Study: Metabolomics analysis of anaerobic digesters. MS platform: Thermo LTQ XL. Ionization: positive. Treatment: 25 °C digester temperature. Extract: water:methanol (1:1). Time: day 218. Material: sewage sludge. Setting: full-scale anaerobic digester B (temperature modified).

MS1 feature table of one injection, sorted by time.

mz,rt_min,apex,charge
157.997,16.45,8.6e3,-
158.996,16.46,3.3e5,-
90.525,16.48,1.2e4,-
325.071,16.48,1.1e4,-
358.368,16.48,8.3e3,-
330.336,16.48,8.1e3,-
223.005,16.49,1.1e4,-
218.943,16.49,1.0e4,-
158.981,16.49,8.5e3,-
146.094,16.51,2.2e4,-
153.090,16.51,1.4e4,-
139.991,16.51,1.3e4,-
480.279,16.51,1.1e4,-
436.943,16.51,8.6e3,-
105.042,16.52,2.2e4,-
268.097,16.52,1.8e4,-
261.047,16.52,1.3e4,-
267.171,16.52,1.2e4,-
158.000,16.52,9.8e3,-
194.712,16.52,9.8e3,-
200.018,16.54,3.4e4,-
158.984,16.54,1.3e4,-
112.896,16.55,1.7e4,-
181.979,16.55,9.1e3,-
72.879,16.55,8.1e3,-
287.116,16.57,6.7e4,-
83.060,16.57,1.1e4,-
77.071,16.58,2.1e4,-
277.477,16.58,1.3e4,-
164.079,16.58,1.3e4,-
241.528,16.58,1.2e4,-
185.021,16.58,8.2e3,-
59.053,16.60,9.0e3,-
158.996,16.63,2.6e5,1
105.042,16.63,1.5e4,-
464.306,16.63,1.0e4,-
146.980,16.64,1.7e4,-
256.951,16.64,1.5e4,-
81.520,16.64,1.3e4,-
112.895,16.66,2.2e4,-
184.045,16.66,1.8e4,-
124.095,16.67,1.6e4,-
306.263,16.67,1.2e4,-
165.109,16.70,2.0e5,-
98.975,16.70,3.4e4,-
286.120,16.70,2.2e4,-
200.042,16.70,1.2e4,-
268.102,16.70,1.2e4,-
262.981,16.71,1.7e4,-
155.154,16.71,1.0e4,-
411.321,16.71,9.7e3,-
139.990,16.71,9.5e3,-
288.117,16.71,8.7e3,-
164.140,16.73,1.2e4,-
459.351,16.73,8.7e3,-
114.892,16.74,1.0e4,-
124.086,16.74,9.4e3,-
166.114,16.76,1.2e4,-
158.996,16.77,3.8e5,-
158.012,16.77,1.7e5,-
98.975,16.77,2.1e4,-
286.107,16.77,9.6e3,-
114.091,16.79,1.9e4,-
256.953,16.79,9.1e3,-
166.113,16.80,1.0e4,-
167.963,16.82,1.4e4,-
146.099,16.82,8.2e3,-
163.968,16.83,4.0e4,-
180.994,16.83,1.0e4,-
200.031,16.85,9.4e3,-
65.019,16.86,9.7e3,-
158.996,16.89,2.2e5,-
274.274,16.89,1.3e4,-
199.001,16.89,1.2e4,-
136.940,16.91,1.7e5,-
178.125,16.91,2.4e4,-
61.047,16.91,1.5e4,-
358.367,16.91,1.4e4,-
193.143,16.91,1.0e4,-
200.028,16.92,2.1e4,-
150.094,16.92,1.2e4,-
200.013,16.92,9.7e3,-
306.263,16.92,8.7e3,-
59.047,16.92,7.8e3,-
158.012,16.94,1.6e5,-
217.049,16.95,2.6e4,-
524.305,16.95,1.3e4,-
114.892,16.95,1.2e4,-
98.975,16.97,2.0e4,-
325.072,16.97,1.4e4,-
130.158,16.98,9.6e4,-
326.067,16.98,1.4e4,-
256.939,16.98,1.3e4,-
288.118,16.98,1.1e4,-
109.076,16.98,1.1e4,-
197.955,16.98,1.1e4,-
298.994,16.98,1.1e4,-
474.974,16.98,1.1e4,-
242.087,16.98,1.1e4,-
83.060,17.00,1.0e4,-
411.321,17.00,8.9e3,-
77.071,17.01,2.5e4,-
88.075,17.03,9.1e4,-
118.086,17.04,4.1e4,-
200.026,17.04,2.8e4,-
104.107,17.04,1.5e4,-
183.047,17.04,1.4e4,-
286.106,17.04,1.1e4,-
218.974,17.04,1.1e4,-
159.999,17.04,9.0e3,-
185.021,17.04,8.0e3,-
406.203,17.04,7.8e3,-
164.107,17.06,8.4e4,-
59.061,17.06,4.0e4,-
200.019,17.06,2.7e4,1
507.327,17.06,2.2e4,-
286.108,17.06,1.6e4,-
158.986,17.06,1.6e4,-
286.120,17.06,1.4e4,-
232.929,17.07,7.8e3,-
98.975,17.09,2.0e4,-
243.287,17.09,1.1e4,-
60.057,17.09,8.9e3,-
255.989,17.09,7.9e3,-
277.478,17.10,1.0e4,-
164.113,17.12,4.6e4,-
414.321,17.12,2.3e4,-
150.094,17.12,9.2e3,-
158.012,17.13,1.4e5,-
370.295,17.13,2.1e4,-
207.158,17.13,1.3e4,-
256.947,17.13,1.1e4,-
307.488,17.13,1.0e4,-
411.321,17.13,9.4e3,-
90.525,17.13,9.2e3,-
321.131,17.13,8.8e3,-
146.099,17.13,7.9e3,-
146.094,17.15,1.5e4,-
56.049,17.15,7.9e3,-
165.965,17.16,2.3e4,-
200.028,17.16,1.9e4,-
146.093,17.16,1.8e4,-
158.984,17.16,1.6e4,-
182.032,17.16,1.2e4,-
153.090,17.16,1.1e4,-
273.166,17.16,9.5e3,-
212.086,17.16,9.1e3,-
124.094,17.18,2.4e4,-
288.117,17.18,1.4e4,-
204.995,17.19,2.5e4,-
164.104,17.19,1.4e4,-
223.005,17.19,1.4e4,-
199.180,17.19,9.1e3,-
81.987,17.21,4.6e4,-
155.154,17.21,1.3e4,-
66.150,17.21,9.4e3,-
104.992,17.22,2.5e4,-
268.097,17.22,1.8e4,-
256.951,17.22,1.0e4,-
164.140,17.22,9.7e3,-
164.118,17.24,1.7e4,-
200.042,17.24,9.7e3,-
200.019,17.25,2.4e4,-
164.140,17.25,1.3e4,-
131.162,17.25,1.3e4,-
411.321,17.25,9.5e3,-
384.081,17.27,2.0e4,-
191.022,17.27,1.0e4,-
286.107,17.28,9.9e3,-
273.167,17.28,8.4e3,-
118.086,17.29,2.2e4,-
167.963,17.29,1.3e4,-
165.109,17.32,1.8e5,-
199.001,17.32,9.1e3,-
183.061,17.32,8.3e3,-
158.996,17.34,2.9e5,-
98.975,17.34,2.7e4,-
206.991,17.34,1.6e4,-
524.305,17.34,1.4e4,-
146.099,17.34,9.4e3,-
302.305,17.34,9.1e3,-
218.033,17.35,2.1e5,-
101.071,17.35,6.4e4,-
268.102,17.35,1.3e4,-
96.921,17.35,1.3e4,-
117.113,17.35,1.1e4,-
255.989,17.35,1.1e4,-
81.520,17.35,9.3e3,-
72.879,17.35,8.0e3,-
256.939,17.37,9.2e3,-
306.263,17.37,9.1e3,-
277.477,17.38,1.2e4,-
163.132,17.38,1.0e4,-
326.067,17.40,1.2e4,-
480.279,17.40,1.0e4,-
164.098,17.40,9.6e3,-
124.087,17.43,1.4e4,-
242.087,17.44,1.0e4,-
197.955,17.44,9.0e3,-
59.059,17.46,3.1e4,-
200.019,17.46,2.4e4,-
200.028,17.46,2.0e4,-
105.042,17.46,1.1e4,-
164.106,17.47,6.0e4,-
330.336,17.47,7.9e3,-
207.159,17.49,1.3e4,-
309.099,17.49,1.1e4,-
66.150,17.49,8.4e3,-
159.999,17.50,8.3e3,-
104.992,17.52,1.4e4,-
286.107,17.52,1.3e4,-
241.528,17.52,1.2e4,-
87.091,17.53,1.9e4,-
98.975,17.53,1.4e4,-
286.120,17.53,1.1e4,-
287.116,17.55,8.7e4,-
286.104,17.55,8.5e3,-
112.895,17.56,2.5e4,-
146.093,17.58,1.5e4,-
167.963,17.58,1.3e4,-
181.979,17.58,9.9e3,-
256.939,17.61,1.0e4,-
79.991,17.61,8.7e3,-
112.896,17.62,1.8e4,-
302.305,17.62,9.9e3,-
411.321,17.62,8.0e3,-
105.042,17.64,1.6e4,-
197.955,17.64,7.9e3,-
114.091,17.65,9.7e3,-
185.021,17.65,8.4e3,-
200.042,17.65,8.3e3,-
551.353,17.67,9.3e3,-
164.120,17.68,9.7e3,-
74.096,17.70,1.4e5,-
88.075,17.70,8.0e4,-
81.987,17.70,4.9e4,-
59.061,17.70,1.0e4,-
199.180,17.70,1.0e4,-
183.061,17.70,8.2e3,-
155.154,17.71,1.2e4,-
163.132,17.71,8.6e3,-
191.022,17.71,7.8e3,-
200.027,17.73,2.4e4,-
200.020,17.73,1.8e4,-
64.016,17.73,7.9e3,-
98.975,17.74,2.1e4,-
298.994,17.74,1.0e4,-
256.938,17.76,9.8e3,-
139.991,17.76,8.3e3,-
158.996,17.77,2.0e5,-
194.708,17.77,8.0e3,-
81.987,17.79,4.3e4,-
164.118,17.79,1.7e4,-
256.952,17.79,1.3e4,-
330.336,17.79,8.4e3,-
105.042,17.80,1.8e4,-
611.354,17.80,1.2e4,-
114.091,17.82,1.8e4,-
80.993,17.82,1.5e4,-
326.065,17.82,1.3e4,-
124.086,17.82,9.2e3,-
104.107,17.83,1.4e4,-
358.012,17.83,1.1e4,-
168.122,17.83,8.6e3,-
524.305,17.83,8.2e3,-
164.106,17.85,4.4e4,-
358.368,17.85,8.5e3,-
256.948,17.85,8.2e3,-
199.001,17.85,7.9e3,-
165.109,17.86,2.0e5,1
112.896,17.86,2.3e4,-
150.094,17.86,1.2e4,-
98.975,17.88,1.5e4,-
164.140,17.88,1.3e4,-
139.992,17.88,9.9e3,-
240.015,17.89,1.0e4,-
164.106,17.91,5.7e4,-
117.113,17.91,1.6e4,-
261.130,17.91,8.4e3,-
287.116,17.92,9.7e4,-
326.068,17.92,1.4e4,-
98.975,17.95,1.5e4,-
268.098,17.95,1.2e4,-
120.966,17.98,6.2e4,-
77.071,17.98,1.9e4,-
90.525,17.98,1.1e4,-
166.115,17.98,1.0e4,-
377.006,17.98,8.6e3,-
411.321,18.00,1.0e4,-
202.019,18.00,9.1e3,-
83.060,18.00,8.4e3,-
140.001,18.01,4.1e5,-
325.073,18.01,2.1e4,-
158.985,18.01,1.7e4,-
306.263,18.01,1.2e4,-
326.068,18.02,1.4e4,-
158.981,18.04,9.1e3,-
165.109,18.05,1.9e5,-
130.158,18.05,1.0e5,-
104.992,18.05,1.4e4,-
146.093,18.08,1.7e4,-
167.963,18.08,1.1e4,-
524.305,18.08,1.0e4,-
286.108,18.10,1.2e4,-
114.091,18.10,1.1e4,-
358.367,18.10,9.1e3,-
60.057,18.11,1.4e4,-
480.280,18.11,1.1e4,-
164.140,18.11,1.0e4,-
167.110,18.11,8.0e3,-
158.988,18.13,9.2e3,-
503.376,18.13,9.0e3,-
330.337,18.16,8.2e3,-
77.071,18.19,1.6e4,-
124.086,18.19,1.4e4,-
256.946,18.19,9.2e3,-
508.331,18.19,8.2e3,-
74.096,18.20,1.1e5,-
98.975,18.20,1.9e4,-
104.992,18.20,1.7e4,-
105.042,18.20,1.6e4,-
243.287,18.20,1.0e4,-
109.076,18.22,1.1e4,-
286.106,18.22,1.1e4,-
241.528,18.22,9.8e3,-
172.152,18.22,8.5e3,-
200.018,18.23,1.6e4,-
287.116,18.25,9.3e4,-
268.097,18.25,1.9e4,-
325.072,18.25,1.7e4,-
104.107,18.25,1.2e4,-
219.036,18.25,1.0e4,-
96.921,18.25,1.0e4,-
411.321,18.25,9.2e3,-
80.993,18.26,1.1e4,-
306.263,18.28,1.3e4,-
118.086,18.29,2.0e4,-
165.109,18.31,1.8e5,-
302.305,18.31,1.0e4,-
66.150,18.32,9.3e3,-
164.122,18.32,9.0e3,-
256.950,18.32,8.4e3,-
167.110,18.32,7.8e3,-
64.015,18.34,4.1e5,-
144.981,18.34,3.9e4,-
146.099,18.34,1.2e4,-
480.280,18.34,1.1e4,-
140.001,18.35,3.7e5,-
325.072,18.35,1.8e4,-
146.094,18.35,1.4e4,-
136.940,18.37,1.0e5,-
64.015,18.38,3.9e5,-
164.106,18.40,4.5e4,-
131.162,18.40,8.5e3,-
286.120,18.41,2.6e4,-
163.132,18.41,8.8e3,-
117.113,18.43,1.9e4,-
326.068,18.43,1.1e4,-
166.113,18.44,1.2e4,-
411.321,18.44,8.4e3,-
330.336,18.46,1.3e4,-
153.090,18.46,1.1e4,-
164.140,18.47,1.1e4,-
193.143,18.47,9.1e3,-
277.477,18.49,8.2e3,-
288.117,18.50,1.4e4,-
165.109,18.53,1.9e5,-
503.376,18.55,1.0e4,-
256.947,18.55,8.5e3,-
98.975,18.56,1.4e4,-
267.172,18.56,8.9e3,-
64.015,18.58,4.1e5,-
242.087,18.58,1.5e4,-
82.970,18.58,1.1e4,-
158.986,18.58,1.1e4,-
131.162,18.58,9.4e3,-
153.090,18.58,7.8e3,-
96.921,18.59,1.4e4,-
167.964,18.59,1.2e4,-
358.367,18.59,1.2e4,-
81.044,18.59,1.1e4,-
83.060,18.59,9.7e3,-
220.020,18.62,9.1e3,-
219.036,18.62,8.0e3,-
268.097,18.64,1.8e4,-
164.140,18.64,1.4e4,-
243.287,18.64,1.1e4,-
155.154,18.64,1.1e4,-
164.094,18.64,8.7e3,-
164.120,18.64,7.8e3,-
105.042,18.65,1.2e4,-
261.130,18.65,8.8e3,-
146.099,18.65,8.1e3,-
277.104,18.65,8.0e3,-
81.987,18.67,4.5e4,-
200.026,18.67,2.7e4,-
164.079,18.67,1.2e4,-
164.107,18.70,5.2e4,-
64.015,18.71,3.7e5,-
200.028,18.71,1.2e4,-
